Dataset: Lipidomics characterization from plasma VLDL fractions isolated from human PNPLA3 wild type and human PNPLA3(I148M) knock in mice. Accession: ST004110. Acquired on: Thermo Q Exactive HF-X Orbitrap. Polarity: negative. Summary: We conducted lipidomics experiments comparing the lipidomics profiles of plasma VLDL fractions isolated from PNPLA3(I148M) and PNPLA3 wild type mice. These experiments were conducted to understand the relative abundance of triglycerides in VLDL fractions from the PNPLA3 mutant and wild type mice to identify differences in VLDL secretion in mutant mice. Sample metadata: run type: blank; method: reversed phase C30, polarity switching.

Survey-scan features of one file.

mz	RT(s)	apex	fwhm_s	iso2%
1098.9770	1363	4.3e5	177	-
947.9378	1363	2.8e5	80	-
248.8953	1364	3.5e5	10	-
817.8398	1365	4.4e5	180	-
248.9851	1366	1.8e6	200	-
357.0643	1367	6.2e5	141	-
1866.9453	1367	3.1e5	47	-
275.1000	1368	9.3e5	350	-
1127.0084	1368	3.8e5	107	-
705.7143	1371	6.0e5	138	-
907.9075	1371	2.8e5	41	-
957.9974	1371	2.7e5	74	-
859.8868	1373	4.4e5	81	-
745.6120	1373	3.5e6	310	-
835.8131	1373	7.1e5	231	-
761.7766	1373	4.2e5	144	-
901.9342	1373	3.7e5	87	-
847.8496	1373	2.9e5	63	-
888.9222	1373	2.8e5	115	-
803.8237	1374	4.0e5	153	-
772.9591	1374	3.6e5	177	-
874.9064	1374	3.3e5	81	-
713.6218	1375	3.7e5	173	-
482.9578	1375	2.9e5	13	-
972.0130	1375	2.6e5	69	-
697.6615	1378	5.4e5	165	-
1183.0708	1378	2.9e5	50	-
536.8644	1380	2.6e5	135	-
831.8556	1380	4.1e5	119	-
943.9809	1380	2.8e5	69	-
720.7337	1382	2.9e5	114	-
1155.0396	1384	3.1e5	143	-
290.1194	1384	2.9e5	10	-
1182.0678	1385	2.9e5	29	-
864.8473	1386	4.3e5	207	-
779.7502	1387	1.1e6	261	-
691.6986	1387	7.3e5	142	-
229.0942	1389	1.7e6	371	-
746.6153	1390	1.9e6	307	-
249.0406	1390	6.3e5	8	-
331.9730	1391	3.2e5	73	-
470.9394	1391	2.8e5	200	-
852.9650	1391	2.8e5	106	-
357.1034	1392	1.5e7	445	-
915.9498	1392	3.2e5	127	-
486.4236	1393	5.8e5	291	-
249.0059	1393	5.2e5	138	-
1070.9456	1393	3.3e5	107	-
224.8612	1393	2.7e5	43	-
244.1136	1393	4.2e5	279	-
920.9101	1393	2.6e5	163	-
692.7022	1395	4.0e5	131	-
1069.9431	1397	4.1e5	145	-
730.6203	1398	1.4e6	237	-
747.6182	1398	5.6e5	244	-
780.7535	1399	7.2e5	253	-
248.9407	1399	5.1e5	98	-
846.8748	1399	3.4e5	94	-
429.3573	1399	3.2e5	15	-
763.7561	1399	4.7e5	142	-
1665.9592	1402	1.1e6	520	-
701.5856	1403	5.6e5	212	-
737.7032	1405	5.1e5	217	-
248.7308	1405	4.2e5	30	-
212.9789	1406	2.6e5	61	-
1097.9743	1407	4.8e5	137	-
808.7850	1408	5.6e5	237	-
873.9027	1408	4.2e5	30	-
248.8972	1409	8.8e5	9	-
249.0468	1410	1.3e6	21	-
1126.0055	1410	4.1e5	157	-
1154.0366	1410	3.4e5	154	-
249.0513	1412	3.6e5	6	-
371.1191	1413	5.5e5	260	-
887.9185	1413	3.9e5	185	-
1466.9721	1413	3.3e5	270	-
306.9195	1413	2.8e5	135	-
224.8632	1415	2.6e5	14	-
294.9823	1416	4.5e5	546	-
770.9621	1418	4.6e5	284	-
248.9789	1419	3.7e6	4	-
242.1764	1421	2.7e5	112	-
249.0505	1422	6.9e5	12	-
411.3850	1425	3.5e5	103	-
483.4428	1427	5.4e5	265	-
248.8994	1435	1.3e6	43	-
1265.9822	1439	3.5e5	113	-
743.5962	1440	3.9e5	166	-
248.9065	1440	2.6e5	3	-
263.9854	1441	4.0e5	225	-
543.0275	1441	3.5e5	247	-
311.1691	1441	2.7e5	35	-
729.6170	1442	2.9e6	257	-
458.3922	1442	3.1e5	107	-
929.9658	1444	3.1e5	118	-
222.9693	1445	4.0e5	207	-
428.9641	1445	3.7e5	114	-
538.8615	1445	3.7e5	207	-
457.3890	1447	8.6e5	284	-
725.6433	1448	1.1e6	253	-
